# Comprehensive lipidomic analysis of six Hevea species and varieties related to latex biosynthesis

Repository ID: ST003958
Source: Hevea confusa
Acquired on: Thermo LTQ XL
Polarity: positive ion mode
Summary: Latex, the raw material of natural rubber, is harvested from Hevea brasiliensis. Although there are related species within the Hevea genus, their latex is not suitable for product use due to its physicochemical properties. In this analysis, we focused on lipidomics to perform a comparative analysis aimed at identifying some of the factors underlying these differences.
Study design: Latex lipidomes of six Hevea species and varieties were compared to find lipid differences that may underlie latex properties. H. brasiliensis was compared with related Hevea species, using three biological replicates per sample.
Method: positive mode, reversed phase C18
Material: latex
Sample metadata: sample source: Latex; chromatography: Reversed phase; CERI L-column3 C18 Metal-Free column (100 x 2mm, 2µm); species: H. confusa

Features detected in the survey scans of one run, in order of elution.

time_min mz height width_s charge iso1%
21.02 763.4 2.5e3 37 - -
21.09 231.1 2.2e3 41 - -
21.16 684.6 1.1e4 16 - -
21.16 445.1 4.8e3 204 - -
21.16 770.6 4.6e3 25 - -
21.23 283.3 2.8e3 78 - -
21.29 503.1 7.6e3 53 - -
21.29 371.1 7.5e3 176 - -
21.36 761.6 8.5e3 16 - -
21.36 551.5 6.7e3 57 - -
21.36 724.6 5.0e3 33 - -
21.36 349.2 3.6e3 139 - -
21.43 313.3 8.1e3 12 - -
21.43 649.6 4.8e3 16 - -
21.43 327.3 4.7e3 200 - -
21.43 633.5 3.9e3 20 - -
21.43 331.2 3.6e3 127 - -
21.50 646.6 9.8e3 20 - -
21.50 577.5 6.7e3 25 - -
21.50 864.6 6.5e3 16 - -
21.50 793.2 4.8e3 82 - -
21.50 712.6 3.5e3 25 - -
21.50 719.6 2.6e3 37 - -
21.57 419.4 1.1e4 16 - -
21.57 475.4 9.3e3 16 1 48
21.57 638.6 9.3e3 12 - -
21.63 690.6 9.1e3 16 - -
21.70 896.7 4.0e3 16 - -
21.77 355.2 8.1e3 57 - -
21.77 342.3 7.1e3 12 - -
21.77 297.1 2.9e3 115 - -
21.84 223.1 5.4e3 118 - -
21.91 1258.6 8.1e3 127 1 70
21.91 831.7 6.0e3 16 - -
21.91 789.2 4.2e3 151 - -
21.97 281.1 4.9e3 118 - -
21.97 217.2 4.5e3 16 - -
21.97 1005.3 3.4e3 16 - -
21.97 231.1 2.3e3 29 - -
22.04 975.3 3.8e3 45 - -
22.11 305.2 1.1e4 21 - -
22.11 610.5 1.0e4 21 - -
22.11 862.7 9.2e3 12 - -
22.11 565.5 6.2e3 21 - -
22.11 503.1 6.0e3 204 - -
22.18 720.6 7.5e3 16 1 63
22.18 871.6 6.7e3 20 - -
22.18 356.1 4.0e3 45 - -
22.18 225.0 3.2e3 25 - -
22.18 917.8 3.0e3 25 - -
22.18 665.5 2.7e3 53 - -
22.25 219.2 5.6e3 102 - -
22.25 698.2 5.2e3 200 - -
22.25 927.2 4.7e3 147 - -
22.25 770.6 4.2e3 61 - -
22.32 466.3 7.9e3 12 - -
22.32 842.7 7.0e3 29 - -
22.32 918.7 6.7e3 16 - -
22.32 519.2 5.2e3 130 - -
22.38 497.2 6.3e3 204 - -
22.38 767.3 2.9e3 123 - -
22.45 397.4 1.1e4 20 - -
22.45 912.7 1.1e4 16 - -
22.45 884.7 7.0e3 24 - -
22.45 813.7 6.7e3 24 - -
22.45 793.2 3.1e3 57 - -
22.45 597.3 3.1e3 119 - -
22.45 905.2 3.0e3 28 - -
22.45 783.4 2.4e3 45 - -
22.52 752.6 7.0e3 41 - -
22.52 677.6 5.4e3 24 - -
22.52 209.1 4.2e3 171 - -
22.59 640.6 1.1e4 16 - -
22.59 668.6 1.0e4 20 - -
22.59 740.6 6.5e3 12 - -
22.59 579.5 5.6e3 20 - -
22.59 947.7 5.5e3 20 - -
22.59 401.1 5.5e3 196 - -
22.59 712.6 4.7e3 36 - -
22.59 695.6 4.1e3 16 - -
22.59 297.1 3.0e3 24 - -
22.65 1011.5 9.0e3 126 - -
22.65 595.2 8.4e3 106 - -
22.65 740.6 8.3e3 20 - -
22.65 1221.9 4.3e3 32 - -
22.65 1146.6 3.2e3 57 - -
22.72 716.2 8.0e3 180 - -
22.72 1259.6 7.4e3 73 - -
22.79 1005.3 2.8e3 53 - -
22.92 882.8 1.0e4 24 - -
22.92 870.7 6.3e3 16 - -
22.92 675.6 5.8e3 36 - -
22.92 731.6 4.9e3 24 - -
22.92 221.1 4.1e3 192 - -
22.99 727.5 1.0e4 20 - -
22.99 762.3 6.2e3 102 - -
22.99 1269.9 2.6e3 16 - -
23.06 1258.6 9.0e3 73 - -
23.06 341.1 6.1e3 53 - -
23.06 281.1 5.6e3 65 - -
